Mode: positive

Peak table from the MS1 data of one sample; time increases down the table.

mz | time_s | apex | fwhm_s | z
260.158 | 167 | 8.3e1 | 3 | -
186.958 | 169 | 2.0e1 | 4 | -
128.954 | 170 | 3.6e1 | 10 | -
189.123 | 173 | 6.0e1 | 2 | 1
143.118 | 173 | 2.0e1 | 3 | -
130.966 | 173 | 4.4e1 | 36 | -
231.167 | 174 | 6.4e1 | 4 | -
158.960 | 174 | 7.7e1 | 42 | -
141.959 | 174 | 4.6e1 | 21 | -
360.209 | 175 | 6.3e1 | 2 | -
363.155 | 175 | 4.9e1 | 4 | -
135.100 | 176 | 3.7e1 | 3 | -
158.962 | 176 | 7.1e1 | 21 | 1
335.110 | 176 | 5.6e1 | 3 | -
247.126 | 176 | 2.7e1 | 3 | -
243.133 | 177 | 6.9e1 | 3 | -
229.153 | 177 | 4.2e1 | 5 | -
168.063 | 177 | 2.3e1 | 3 | -
359.220 | 179 | 3.0e1 | 3 | -
235.053 | 180 | 2.8e1 | 4 | -
146.055 | 181 | 2.2e1 | 4 | -
158.001 | 182 | 2.7e1 | 15 | -
206.043 | 184 | 4.5e1 | 4 | -
115.964 | 185 | 1.6e1 | 6 | -
253.115 | 186 | 8.6e1 | 3 | -
113.963 | 186 | 5.5e1 | 27 | -
450.147 | 186 | 3.5e1 | 4 | -
280.125 | 188 | 2.0e1 | 3 | -
111.018 | 189 | 2.3e1 | 25 | -
128.951 | 190 | 4.0e1 | 41 | -
623.209 | 192 | 3.8e1 | 2 | -
159.092 | 192 | 3.4e1 | 4 | -
146.058 | 192 | 7.1e1 | 3 | -
190.082 | 192 | 4.3e1 | 3 | -
483.036 | 193 | 4.4e1 | 3 | -
209.091 | 193 | 1.9e1 | 4 | -
353.084 | 194 | 5.9e1 | 3 | -
420.146 | 194 | 5.6e1 | 4 | -
158.003 | 194 | 2.1e1 | 4 | -
267.131 | 195 | 5.9e1 | 3 | -
237.121 | 195 | 6.2e1 | 3 | -
599.160 | 195 | 4.8e1 | 4 | -
166.086 | 195 | 2.9e1 | 2 | -
562.236 | 196 | 8.1e1 | 2 | -
141.958 | 196 | 3.6e1 | 12 | -
420.140 | 198 | 7.1e1 | 3 | -
374.225 | 198 | 4.6e1 | 4 | 1
171.066 | 200 | 4.4e1 | 3 | -
261.143 | 200 | 7.0e1 | 2 | -
237.084 | 200 | 2.1e1 | 4 | -
186.952 | 201 | 2.2e1 | 6 | -
209.155 | 201 | 3.7e1 | 2 | -
227.167 | 201 | 3.3e1 | 3 | -
581.143 | 203 | 4.3e1 | 6 | -
190.052 | 203 | 8.5e1 | 4 | -
130.966 | 203 | 4.2e1 | 27 | -
743.184 | 204 | 3.8e1 | 5 | -
141.959 | 204 | 3.8e1 | 34 | -
236.091 | 205 | 2.0e1 | 3 | -
571.254 | 205 | 1.6e1 | 3 | -
552.244 | 205 | 4.9e1 | 4 | -
259.112 | 205 | 3.4e1 | 5 | -
147.044 | 206 | 5.9e1 | 5 | -
113.964 | 206 | 4.9e1 | 27 | -
186.958 | 207 | 2.6e1 | 3 | -
259.108 | 207 | 2.5e1 | 4 | -
463.176 | 209 | 2.2e1 | 2 | -
445.264 | 209 | 3.9e1 | 2 | -
262.112 | 210 | 3.7e1 | 3 | -
111.018 | 211 | 3.1e1 | 18 | -
341.128 | 212 | 1.9e1 | 4 | -
530.247 | 213 | 2.6e1 | 4 | -
594.803 | 213 | 6.4e1 | 3 | -
342.175 | 213 | 4.3e1 | 2 | -
356.189 | 213 | 2.9e1 | 4 | -
530.503 | 213 | 2.1e1 | 3 | -
127.075 | 214 | 6.8e1 | 3 | -
541.145 | 214 | 2.8e1 | 4 | -
162.022 | 214 | 3.1e1 | 2 | -
440.191 | 214 | 2.5e1 | 4 | -
487.567 | 214 | 2.3e1 | 3 | -
607.592 | 217 | 7.5e1 | 3 | -
614.143 | 217 | 3.9e1 | 5 | -
1739.406 | 217 | 2.2e1 | 3 | -
634.058 | 217 | 4.5e1 | 4 | -
635.058 | 217 | 4.3e1 | 4 | -
597.142 | 218 | 5.3e1 | 4 | -
130.157 | 218 | 2.2e1 | 3 | -
629.130 | 218 | 1.6e1 | 4 | -
440.186 | 219 | 2.1e1 | 3 | -
727.191 | 220 | 8.1e1 | 3 | -
444.211 | 220 | 4.5e1 | 3 | -
452.161 | 222 | 5.5e1 | 2 | -
488.232 | 222 | 2.2e1 | 4 | -
147.043 | 223 | 6.3e1 | 3 | -
255.119 | 223 | 3.5e1 | 2 | -
457.116 | 223 | 2.0e1 | 4 | -
743.191 | 224 | 8.0e1 | 3 | -
437.196 | 224 | 7.9e1 | 2 | -
158.002 | 224 | 2.2e1 | 7 | -
948.593 | 224 | 1.8e1 | 2 | -
407.171 | 225 | 3.3e1 | 4 | -
158.961 | 226 | 7.2e1 | 41 | -
130.969 | 227 | 4.1e1 | 11 | -
744.195 | 227 | 3.4e1 | 7 | -
158.004 | 227 | 3.1e1 | 7 | -
345.208 | 227 | 2.9e1 | 2 | -
666.076 | 228 | 1.7e1 | 4 | -
608.097 | 228 | 8.7e1 | 6 | -
1796.338 | 228 | 2.7e1 | 4 | -
1163.283 | 229 | 8.8e1 | 6 | -
680.069 | 229 | 5.0e1 | 6 | -
603.126 | 229 | 4.7e1 | 3 | -
338.544 | 229 | 3.3e1 | 7 | -
724.029 | 229 | 2.3e1 | 3 | -
159.113 | 229 | 1.6e1 | 3 | -
1214.198 | 229 | 8.3e1 | 6 | 1
614.137 | 229 | 6.3e1 | 4 | -
607.597 | 229 | 4.5e1 | 6 | -
681.067 | 229 | 4.5e1 | 5 | 1
675.078 | 229 | 2.2e1 | 4 | -
680.058 | 230 | 4.8e1 | 4 | -
473.255 | 230 | 3.2e1 | 4 | -
924.612 | 230 | 1.7e1 | 4 | -
603.112 | 231 | 4.7e1 | 4 | -
113.966 | 231 | 3.9e1 | 2 | -
186.953 | 231 | 2.1e1 | 3 | -
608.603 | 231 | 5.4e1 | 5 | 2
635.067 | 232 | 6.6e1 | 6 | -
610.097 | 232 | 2.3e1 | 3 | -
1200.197 | 232 | 1.9e1 | 4 | -
111.019 | 232 | 1.8e1 | 3 | -
1198.199 | 233 | 5.1e1 | 3 | -
600.108 | 233 | 4.9e1 | 3 | -
599.600 | 233 | 2.7e1 | 4 | -
619.085 | 233 | 3.1e1 | 3 | -
566.503 | 233 | 2.6e1 | 3 | -
569.152 | 234 | 3.5e1 | 3 | -
499.106 | 234 | 1.9e1 | 4 | -
209.154 | 235 | 7.6e1 | 3 | -
1228.213 | 235 | 2.9e1 | 3 | -
612.406 | 235 | 6.2e1 | 4 | -
627.157 | 236 | 7.7e1 | 4 | -
635.127 | 236 | 3.5e1 | 5 | -
349.141 | 236 | 2.4e1 | 4 | -
644.140 | 236 | 4.8e1 | 5 | -
1243.276 | 236 | 2.8e1 | 3 | -
447.090 | 237 | 6.5e1 | 4 | -
153.126 | 237 | 2.4e1 | 3 | -
589.320 | 237 | 3.4e1 | 3 | -
351.147 | 237 | 3.0e1 | 3 | -
459.190 | 237 | 2.4e1 | 2 | -
662.067 | 238 | 2.4e1 | 4 | -
640.268 | 238 | 8.9e1 | 3 | -
128.954 | 238 | 3.4e1 | 5 | -
461.247 | 238 | 2.3e1 | 5 | -
111.022 | 238 | 1.8e1 | 5 | -
130.968 | 239 | 3.3e1 | 7 | -
640.771 | 239 | 3.1e1 | 4 | -
186.954 | 239 | 2.2e1 | 2 | -
759.204 | 239 | 1.8e1 | 2 | -
648.257 | 239 | 1.7e1 | 4 | -
175.146 | 239 | 5.4e1 | 3 | -
325.137 | 239 | 3.2e1 | 3 | -
635.291 | 240 | 2.5e1 | 4 | -
378.178 | 241 | 2.1e1 | 3 | -
191.142 | 242 | 8.9e1 | 4 | -
442.124 | 242 | 6.7e1 | 3 | -
443.126 | 242 | 5.4e1 | 3 | -
355.065 | 242 | 5.0e1 | 4 | -
207.135 | 242 | 3.4e1 | 4 | -
263.138 | 242 | 3.2e1 | 4 | -
610.248 | 242 | 7.8e1 | 3 | -
127.076 | 242 | 5.5e1 | 4 | -
357.117 | 242 | 5.4e1 | 3 | -
158.000 | 242 | 2.4e1 | 4 | -
173.079 | 242 | 1.6e1 | 3 | -
272.111 | 243 | 8.7e1 | 3 | -
653.806 | 243 | 6.6e1 | 3 | -
111.018 | 243 | 2.4e1 | 12 | -
452.221 | 244 | 4.6e1 | 4 | -
664.057 | 244 | 4.0e1 | 3 | -
451.129 | 245 | 3.7e1 | 3 | -
304.168 | 247 | 5.2e1 | 4 | -
1178.148 | 247 | 3.6e1 | 3 | -
841.081 | 248 | 5.5e1 | 3 | -
744.105 | 248 | 1.7e1 | 3 | -
503.019 | 248 | 2.8e1 | 2 | -
186.962 | 248 | 1.7e1 | 7 | -
691.309 | 249 | 5.3e1 | 3 | 3
883.414 | 249 | 2.4e1 | 4 | -
618.059 | 250 | 7.3e1 | 4 | -
603.095 | 250 | 3.8e1 | 4 | -
587.126 | 250 | 6.8e1 | 4 | 1
1131.299 | 250 | 6.7e1 | 2 | -
565.710 | 250 | 6.5e1 | 2 | -
549.147 | 250 | 4.7e1 | 4 | -
1746.339 | 250 | 4.2e1 | 4 | 1
591.605 | 250 | 3.6e1 | 3 | -
956.114 | 250 | 2.5e1 | 5 | -
1184.216 | 251 | 5.2e1 | 3 | -
664.058 | 251 | 5.1e1 | 5 | -
310.033 | 251 | 2.3e1 | 2 | -
1186.219 | 251 | 2.0e1 | 5 | -
589.116 | 251 | 2.0e1 | 5 | -
664.073 | 251 | 6.0e1 | 3 | -
567.343 | 251 | 4.7e1 | 5 | -
592.097 | 251 | 4.5e1 | 5 | -
331.147 | 252 | 2.7e1 | 2 | -
586.283 | 252 | 3.5e1 | 3 | -
111.022 | 252 | 1.9e1 | 3 | -
389.171 | 252 | 1.9e1 | 6 | -
375.121 | 252 | 1.6e1 | 4 | -
181.048 | 253 | 6.2e1 | 4 | -
612.161 | 253 | 5.0e1 | 3 | -
757.212 | 253 | 6.7e1 | 5 | 1
757.200 | 254 | 8.2e1 | 5 | 1
634.213 | 254 | 6.2e1 | 2 | -
581.131 | 254 | 2.2e1 | 6 | -
158.963 | 254 | 7.6e1 | 7 | -
581.142 | 254 | 3.2e1 | 5 | 1
610.257 | 255 | 8.2e1 | 8 | -
592.249 | 255 | 2.6e1 | 4 | -
612.152 | 255 | 4.0e1 | 5 | -
186.956 | 255 | 2.9e1 | 7 | -
235.550 | 256 | 6.0e1 | 2 | -
341.133 | 256 | 3.1e1 | 3 | -
625.159 | 256 | 2.1e1 | 3 | -
617.139 | 257 | 7.1e1 | 5 | 1
435.212 | 257 | 1.6e1 | 5 | -
1189.303 | 258 | 7.2e1 | 3 | -
1060.494 | 258 | 6.7e1 | 3 | -
1213.271 | 258 | 3.7e1 | 4 | 1
536.220 | 259 | 7.6e1 | 3 | -
634.128 | 259 | 2.0e1 | 5 | -
918.364 | 259 | 2.6e1 | 6 | -
279.172 | 260 | 6.0e1 | 2 | -
577.146 | 260 | 5.8e1 | 4 | -
787.229 | 260 | 3.7e1 | 2 | -
128.951 | 260 | 3.5e1 | 16 | -
111.018 | 260 | 2.5e1 | 11 | -
553.239 | 261 | 2.0e1 | 2 | -
158.962 | 261 | 7.1e1 | 6 | -
608.957 | 261 | 4.2e1 | 4 | -
815.201 | 261 | 2.5e1 | 3 | -
593.141 | 262 | 6.1e1 | 4 | -
579.168 | 262 | 4.9e1 | 4 | -
612.155 | 262 | 4.0e1 | 4 | -
141.959 | 262 | 3.4e1 | 9 | -
130.966 | 262 | 4.2e1 | 8 | -
594.137 | 262 | 2.5e1 | 4 | -
105.034 | 263 | 6.8e1 | 4 | -
197.082 | 263 | 6.2e1 | 3 | -
536.224 | 263 | 6.0e1 | 4 | -
518.210 | 263 | 5.6e1 | 4 | -
147.045 | 263 | 3.8e1 | 4 | -
519.222 | 263 | 1.7e1 | 4 | -
813.105 | 264 | 2.8e1 | 4 | -
773.186 | 264 | 2.8e1 | 4 | -
143.106 | 264 | 2.7e1 | 4 | -
1545.380 | 265 | 3.9e1 | 3 | -
841.120 | 265 | 3.7e1 | 4 | -
801.180 | 266 | 5.2e1 | 4 | 1
785.181 | 266 | 4.7e1 | 3 | -
625.531 | 266 | 4.4e1 | 5 | -
1303.251 | 266 | 7.1e1 | 3 | -
219.103 | 266 | 5.4e1 | 3 | -
651.621 | 267 | 2.2e1 | 3 | -
803.190 | 267 | 1.8e1 | 4 | -
340.047 | 267 | 3.1e1 | 3 | -
433.123 | 267 | 2.4e1 | 4 | -
518.219 | 267 | 2.3e1 | 4 | -
804.419 | 268 | 4.8e1 | 3 | -
346.228 | 269 | 3.4e1 | 3 | -
737.067 | 269 | 8.1e1 | 4 | 3
736.735 | 269 | 7.2e1 | 4 | 3
738.081 | 269 | 2.0e1 | 4 | -
130.969 | 270 | 4.3e1 | 11 | -
612.157 | 270 | 3.5e1 | 12 | -
515.232 | 270 | 2.7e1 | 5 | -
374.229 | 271 | 5.3e1 | 2 | -
565.158 | 271 | 4.7e1 | 3 | -
536.219 | 271 | 7.0e1 | 5 | -
597.154 | 271 | 4.4e1 | 9 | -
332.213 | 272 | 7.0e1 | 3 | -
158.004 | 272 | 2.6e1 | 5 | -
777.070 | 272 | 2.1e1 | 4 | -
696.156 | 272 | 2.0e1 | 3 | -
715.119 | 272 | 6.3e1 | 3 | -
158.001 | 272 | 2.1e1 | 4 | -
628.155 | 273 | 1.6e1 | 4 | -
158.962 | 274 | 7.8e1 | 12 | -
772.015 | 274 | 5.4e1 | 3 | -
496.211 | 274 | 5.3e1 | 3 | -
772.693 | 274 | 2.1e1 | 3 | -
756.308 | 276 | 4.5e1 | 3 | -
755.176 | 276 | 3.0e1 | 3 | -
370.239 | 278 | 8.1e1 | 4 | -
163.133 | 278 | 4.5e1 | 3 | -
554.224 | 279 | 3.0e1 | 4 | 1
137.059 | 280 | 5.7e1 | 3 | -
760.198 | 280 | 4.5e1 | 4 | -
760.183 | 280 | 5.1e1 | 4 | -
468.229 | 280 | 1.9e1 | 6 | -
609.173 | 281 | 8.8e1 | 3 | -
112.014 | 281 | 1.6e1 | 11 | -
313.141 | 282 | 5.7e1 | 3 | -
540.228 | 282 | 5.1e1 | 4 | -
360.156 | 282 | 4.9e1 | 2 | -
165.054 | 282 | 3.7e1 | 3 | -
597.158 | 282 | 2.4e1 | 8 | -
263.089 | 283 | 3.0e1 | 3 | -
186.958 | 283 | 2.9e1 | 18 | -
735.895 | 284 | 3.0e1 | 4 | -
736.379 | 284 | 2.4e1 | 4 | -
831.217 | 285 | 6.0e1 | 4 | -
130.968 | 286 | 4.1e1 | 3 | -
344.248 | 286 | 5.5e1 | 3 | -
578.158 | 287 | 4.4e1 | 11 | -
128.951 | 287 | 3.9e1 | 8 | -
115.964 | 288 | 1.6e1 | 4 | -
574.277 | 288 | 1.6e1 | 5 | -
141.961 | 289 | 4.1e1 | 4 | -
473.174 | 289 | 1.7e1 | 2 | -
207.065 | 290 | 7.1e1 | 4 | -
854.131 | 291 | 5.6e1 | 3 | -
463.113 | 291 | 2.9e1 | 5 | -
147.044 | 292 | 4.8e1 | 5 | -
795.111 | 292 | 6.6e1 | 4 | -
624.263 | 292 | 5.7e1 | 4 | -
1564.323 | 292 | 4.9e1 | 3 | 1
813.168 | 292 | 3.2e1 | 5 | -
1535.296 | 292 | 2.7e1 | 3 | -
195.063 | 292 | 2.2e1 | 3 | -
1624.337 | 292 | 2.1e1 | 3 | -
1263.314 | 293 | 4.9e1 | 4 | 1
783.166 | 293 | 3.5e1 | 4 | -
825.119 | 293 | 9.0e1 | 4 | 1
824.111 | 293 | 7.3e1 | 4 | -
177.055 | 293 | 6.2e1 | 6 | -
785.193 | 293 | 3.3e1 | 3 | -
875.405 | 293 | 2.2e1 | 3 | -
799.163 | 293 | 1.9e1 | 5 | -
624.273 | 294 | 6.3e1 | 14 | -
1594.320 | 294 | 4.7e1 | 4 | 1
797.657 | 294 | 4.2e1 | 4 | 2
787.202 | 294 | 2.4e1 | 6 | -
414.064 | 294 | 2.4e1 | 3 | -
793.177 | 294 | 6.3e1 | 5 | -
729.499 | 294 | 3.4e1 | 4 | -
729.661 | 294 | 3.0e1 | 3 | -
649.090 | 294 | 2.5e1 | 6 | -
729.344 | 295 | 2.4e1 | 3 | -
348.079 | 296 | 4.0e1 | 3 | -
596.164 | 296 | 3.7e1 | 5 | -
625.161 | 296 | 3.6e1 | 8 | -
706.296 | 296 | 1.6e1 | 3 | -
463.124 | 296 | 6.1e1 | 3 | -
852.249 | 296 | 3.0e1 | 3 | -
641.195 | 296 | 2.8e1 | 3 | -
597.273 | 296 | 2.7e1 | 5 | -
464.119 | 296 | 2.5e1 | 3 | -
321.059 | 297 | 3.7e1 | 4 | -
114.973 | 297 | 1.7e1 | 3 | -
706.296 | 297 | 1.6e1 | 3 | -
207.064 | 297 | 7.9e1 | 4 | -
130.966 | 298 | 4.4e1 | 9 | -
433.080 | 298 | 3.4e1 | 3 | -
607.154 | 298 | 2.7e1 | 4 | -
401.148 | 298 | 3.8e1 | 3 | -
130.007 | 298 | 1.8e1 | 4 | -
495.126 | 299 | 4.9e1 | 2 | -
182.188 | 299 | 7.6e1 | 4 | -
355.118 | 299 | 5.6e1 | 4 | -
803.216 | 299 | 2.1e1 | 3 | -
743.207 | 299 | 1.9e1 | 2 | -
672.178 | 300 | 4.2e1 | 4 | -
339.102 | 300 | 2.0e1 | 3 | -
128.950 | 300 | 3.8e1 | 3 | -
823.989 | 301 | 1.9e1 | 3 | -
819.382 | 302 | 3.4e1 | 2 | -
371.205 | 302 | 6.6e1 | 3 | -
596.154 | 302 | 3.4e1 | 3 | -
595.281 | 302 | 3.0e1 | 7 | -
734.123 | 302 | 2.4e1 | 5 | -
535.196 | 302 | 1.8e1 | 4 | -
701.167 | 303 | 6.2e1 | 4 | -
589.182 | 304 | 4.6e1 | 3 | -
539.253 | 304 | 3.1e1 | 4 | -
596.265 | 304 | 6.6e1 | 4 | -
111.019 | 304 | 4.5e1 | 17 | -
157.999 | 304 | 2.4e1 | 7 | -
113.963 | 305 | 5.1e1 | 15 | -
186.955 | 305 | 3.0e1 | 10 | -
478.112 | 306 | 3.3e1 | 2 | -
463.157 | 307 | 4.6e1 | 4 | -
130.966 | 307 | 5.2e1 | 7 | -
177.055 | 307 | 1.6e1 | 4 | -
838.385 | 308 | 5.8e1 | 3 | 3
552.246 | 308 | 8.0e1 | 4 | -
